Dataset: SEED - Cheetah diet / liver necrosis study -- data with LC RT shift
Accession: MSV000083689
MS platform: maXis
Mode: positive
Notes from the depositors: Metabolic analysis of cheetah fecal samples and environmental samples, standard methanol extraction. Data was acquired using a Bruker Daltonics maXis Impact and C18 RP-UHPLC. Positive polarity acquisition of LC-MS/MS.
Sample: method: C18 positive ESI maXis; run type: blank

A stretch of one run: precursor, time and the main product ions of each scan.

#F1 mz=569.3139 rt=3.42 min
mass/charge & I(rel) \\
569.2345 & 5 \\
569.3156 & 100 \\

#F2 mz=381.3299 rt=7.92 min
mass/charge & I(rel) \\
111.0378 & 23 \\
113.0200 & 5 \\
127.0312 & 8 \\
129.0481 & 32 \\
145.0423 & 9 \\
181.0822 & 6 \\
345.2754 & 5 \\
363.3185 & 15 \\
364.3233 & 5 \\
365.3034 & 7 \\
381.3282 & 100 \\

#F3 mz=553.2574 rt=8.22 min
mass/charge & I(rel) \\
184.8889 & 5 \\
194.9427 & 5 \\
298.3462 & 8 \\
550.6295 & 100 \\
551.6295 & 51 \\
553.2518 & 55 \\

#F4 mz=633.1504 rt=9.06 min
mass/charge & I(rel) \\
223.0647 & 3 \\
225.0614 & 5 \\
267.0016 & 2 \\
268.9938 & 2 \\
283.0506 & 2 \\
299.0635 & 2 \\
301.0547 & 2 \\
355.0772 & 2 \\
356.0647 & 3 \\
357.0662 & 7 \\
358.0684 & 4 \\
361.0290 & 2 \\
371.1016 & 2 \\
633.1497 & 100 \\

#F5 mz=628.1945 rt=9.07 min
mass/charge & I(rel) \\
149.0455 & 14 \\
223.0645 & 61 \\
225.0450 & 16 \\
266.9999 & 14 \\
281.0511 & 30 \\
285.0077 & 26 \\
297.0797 & 13 \\
299.0608 & 33 \\
341.0175 & 14 \\
355.0693 & 100 \\
356.0707 & 42 \\
357.0696 & 15 \\
371.1053 & 14 \\
625.3984 & 25 \\

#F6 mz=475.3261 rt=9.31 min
mass/charge & I(rel) \\
153.0057 & 5 \\
184.8900 & 5 \\
250.0763 & 3 \\
251.0490 & 2 \\
305.1319 & 10 \\
361.1950 & 14 \\
362.1990 & 8 \\
417.2600 & 3 \\
472.2630 & 3 \\
473.3345 & 4 \\
473.3936 & 3 \\
475.3254 & 100 \\

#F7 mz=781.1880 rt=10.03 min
mass/charge & I(rel) \\
223.0615 & 2 \\
225.0612 & 2 \\
251.1234 & 2 \\
286.0103 & 2 \\
299.0632 & 3 \\
301.0547 & 3 \\
341.0147 & 2 \\
355.0708 & 4 \\
356.0694 & 4 \\
357.0670 & 7 \\
358.0672 & 2 \\
359.0312 & 2 \\
431.0843 & 2 \\
781.1884 & 100 \\

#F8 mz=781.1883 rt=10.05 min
mass/charge & I(rel) \\
80.9481 & 3 \\
181.0856 & 3 \\
223.0634 & 4 \\
225.0595 & 3 \\
287.0070 & 3 \\
301.0618 & 3 \\
355.0727 & 5 \\
356.0719 & 5 \\
357.0612 & 4 \\
358.0640 & 2 \\
361.0242 & 3 \\
431.0858 & 4 \\
779.5528 & 3 \\
781.1887 & 100 \\

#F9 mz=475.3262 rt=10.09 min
mass/charge & I(rel) \\
123.0810 & 3 \\
473.3427 & 10 \\
475.3257 & 100 \\

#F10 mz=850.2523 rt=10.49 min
mass/charge & I(rel) \\
223.0645 & 29 \\
281.0526 & 14 \\
285.0105 & 19 \\
297.0826 & 22 \\
299.0639 & 35 \\
355.0706 & 100 \\
356.0711 & 43 \\
357.0661 & 20 \\
359.0303 & 27 \\
360.0288 & 14 \\
371.1023 & 39 \\
372.1027 & 20 \\
429.0875 & 27 \\
430.0922 & 13 \\

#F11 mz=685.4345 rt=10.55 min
mass/charge & I(rel) \\
123.0418 & 12 \\
179.0701 & 6 \\
181.0854 & 13 \\
197.0803 & 7 \\
211.0917 & 6 \\
237.1104 & 9 \\
295.1389 & 6 \\
315.1900 & 7 \\
341.1594 & 6 \\
351.1751 & 6 \\
369.1880 & 6 \\
381.1865 & 8 \\
683.4512 & 6 \\
685.4354 & 100 \\

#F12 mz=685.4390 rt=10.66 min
mass/charge & I(rel) \\
80.9490 & 6 \\
123.0422 & 8 \\
132.9883 & 6 \\
138.0581 & 5 \\
179.0694 & 6 \\
197.0746 & 6 \\
263.1259 & 5 \\
279.1551 & 5 \\
297.1291 & 7 \\
367.1700 & 7 \\
381.1474 & 5 \\
683.3167 & 7 \\
683.4080 & 6 \\
685.4358 & 100 \\

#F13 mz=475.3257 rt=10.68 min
mass/charge & I(rel) \\
80.9469 & 3 \\
108.0536 & 3 \\
123.0412 & 10 \\
137.0570 & 3 \\
191.0679 & 3 \\
209.0817 & 5 \\
211.0932 & 4 \\
237.1102 & 3 \\
253.1078 & 4 \\
337.1581 & 3 \\
403.3204 & 4 \\
472.3321 & 3 \\
473.3490 & 7 \\
475.3242 & 100 \\

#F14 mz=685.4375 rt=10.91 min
mass/charge & I(rel) \\
123.0413 & 10 \\
193.0850 & 6 \\
195.1002 & 4 \\
197.0785 & 5 \\
223.0912 & 5 \\
279.1191 & 7 \\
309.1319 & 4 \\
311.1480 & 8 \\
313.1292 & 5 \\
369.1973 & 5 \\
383.1737 & 6 \\
683.4319 & 7 \\
683.6280 & 8 \\
685.4340 & 100 \\

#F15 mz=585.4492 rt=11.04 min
mass/charge & I(rel) \\
123.0410 & 6 \\
137.0579 & 3 \\
179.0659 & 4 \\
197.0773 & 4 \\
209.0807 & 5 \\
223.0976 & 4 \\
265.1088 & 3 \\
267.1202 & 4 \\
311.1495 & 4 \\
529.3840 & 4 \\
582.3679 & 10 \\
583.3295 & 4 \\
583.3928 & 4 \\
585.4487 & 100 \\

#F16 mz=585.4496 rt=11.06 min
mass/charge & I(rel) \\
123.0403 & 8 \\
137.0579 & 7 \\
179.0693 & 8 \\
181.0858 & 10 \\
197.0814 & 6 \\
209.0768 & 5 \\
223.0947 & 6 \\
237.1099 & 13 \\
323.1517 & 7 \\
582.3681 & 18 \\
583.2518 & 6 \\
583.2996 & 6 \\
583.3345 & 6 \\
585.4471 & 100 \\

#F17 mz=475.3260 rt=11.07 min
mass/charge & I(rel) \\
123.0412 & 7 \\
158.9630 & 4 \\
225.0776 & 4 \\
231.0209 & 3 \\
255.1191 & 3 \\
323.1395 & 4 \\
473.2744 & 3 \\
473.3422 & 17 \\
473.3978 & 4 \\
475.3257 & 100 \\

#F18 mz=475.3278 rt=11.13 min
mass/charge & I(rel) \\
80.9508 & 5 \\
123.0403 & 3 \\
132.9891 & 8 \\
135.0029 & 5 \\
158.9662 & 4 \\
197.0802 & 4 \\
297.1254 & 3 \\
339.1596 & 3 \\
473.3409 & 17 \\
475.3264 & 100 \\

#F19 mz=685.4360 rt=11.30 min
mass/charge & I(rel) \\
685.4358 & 100 \\

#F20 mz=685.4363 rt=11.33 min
mass/charge & I(rel) \\
685.4357 & 100 \\

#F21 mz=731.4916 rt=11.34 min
mass/charge & I(rel) \\
69.0454 & 8 \\
226.9504 & 5 \\
551.3315 & 3 \\
607.3898 & 2 \\
663.4562 & 2 \\
685.4296 & 3 \\
686.4397 & 28 \\
687.4434 & 100 \\
688.4455 & 20 \\
689.4502 & 2 \\

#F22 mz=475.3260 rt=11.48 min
mass/charge & I(rel) \\
107.9667 & 8 \\
123.0400 & 10 \\
132.9870 & 6 \\
137.0573 & 11 \\
147.0063 & 6 \\
158.9659 & 10 \\
179.1061 & 6 \\
205.0458 & 7 \\
291.1548 & 6 \\
329.1653 & 6 \\
337.1327 & 8 \\
473.3200 & 13 \\
473.3557 & 15 \\
475.3260 & 100 \\

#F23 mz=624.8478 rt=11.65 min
mass/charge & I(rel) \\
90.9766 & 9 \\
123.0408 & 4 \\
158.9638 & 19 \\
216.9221 & 10 \\
226.9510 & 16 \\
288.9287 & 4 \\
293.1348 & 3 \\
393.9656 & 3 \\
455.9894 & 4 \\
477.9827 & 4 \\
540.0054 & 14 \\
558.0139 & 4 \\
622.0280 & 100 \\
623.0273 & 8 \\

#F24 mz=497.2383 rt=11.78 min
mass/charge & I(rel) \\
90.9772 & 38 \\
123.0403 & 18 \\
158.9641 & 100 \\
181.0826 & 13 \\
209.0752 & 10 \\
223.0913 & 10 \\
226.9504 & 51 \\
237.1102 & 13 \\
294.9359 & 10 \\
309.1309 & 10 \\
494.3170 & 14 \\
494.5683 & 12 \\
495.2381 & 10 \\
495.2924 & 24 \\

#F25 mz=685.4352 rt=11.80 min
mass/charge & I(rel) \\
90.9775 & 2 \\
132.9846 & 2 \\
158.9625 & 3 \\
197.0794 & 2 \\
216.9230 & 3 \\
223.0913 & 2 \\
226.9528 & 4 \\
239.1221 & 2 \\
255.1202 & 2 \\
323.1491 & 2 \\
343.2251 & 2 \\
683.3446 & 2 \\
683.4345 & 4 \\
685.4371 & 100 \\

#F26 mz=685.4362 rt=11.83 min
mass/charge & I(rel) \\
132.9898 & 2 \\
137.0570 & 3 \\
158.9642 & 5 \\
177.0113 & 2 \\
216.9235 & 2 \\
221.1125 & 2 \\
226.9507 & 6 \\
237.1114 & 3 \\
284.9080 & 2 \\
343.2209 & 2 \\
683.3710 & 2 \\
683.4467 & 5 \\
683.5691 & 2 \\
685.4356 & 100 \\

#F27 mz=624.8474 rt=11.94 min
mass/charge & I(rel) \\
90.9771 & 9 \\
158.9641 & 13 \\
205.0861 & 3 \\
216.9199 & 10 \\
218.9227 & 4 \\
226.9527 & 13 \\
289.9441 & 3 \\
393.9689 & 6 \\
413.9809 & 3 \\
475.9902 & 3 \\
477.9875 & 5 \\
540.0092 & 17 \\
622.0271 & 100 \\
623.0300 & 19 \\

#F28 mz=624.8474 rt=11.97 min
mass/charge & I(rel) \\
90.9772 & 8 \\
123.0415 & 5 \\
158.9645 & 17 \\
216.9219 & 15 \\
218.9216 & 5 \\
226.9499 & 17 \\
295.1501 & 3 \\
413.9833 & 3 \\
477.9922 & 3 \\
540.0026 & 8 \\
558.0189 & 7 \\
621.4182 & 3 \\
622.0262 & 100 \\
623.0329 & 18 \\

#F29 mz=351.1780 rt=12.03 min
mass/charge & I(rel) \\
80.9485 & 12 \\
87.9795 & 11 \\
90.9777 & 18 \\
158.9648 & 16 \\
179.0658 & 7 \\
213.0094 & 7 \\
216.9212 & 16 \\
226.9519 & 8 \\
235.0934 & 8 \\
237.1127 & 9 \\
293.1404 & 17 \\
295.1549 & 10 \\
349.1833 & 100 \\
351.1760 & 16 \\
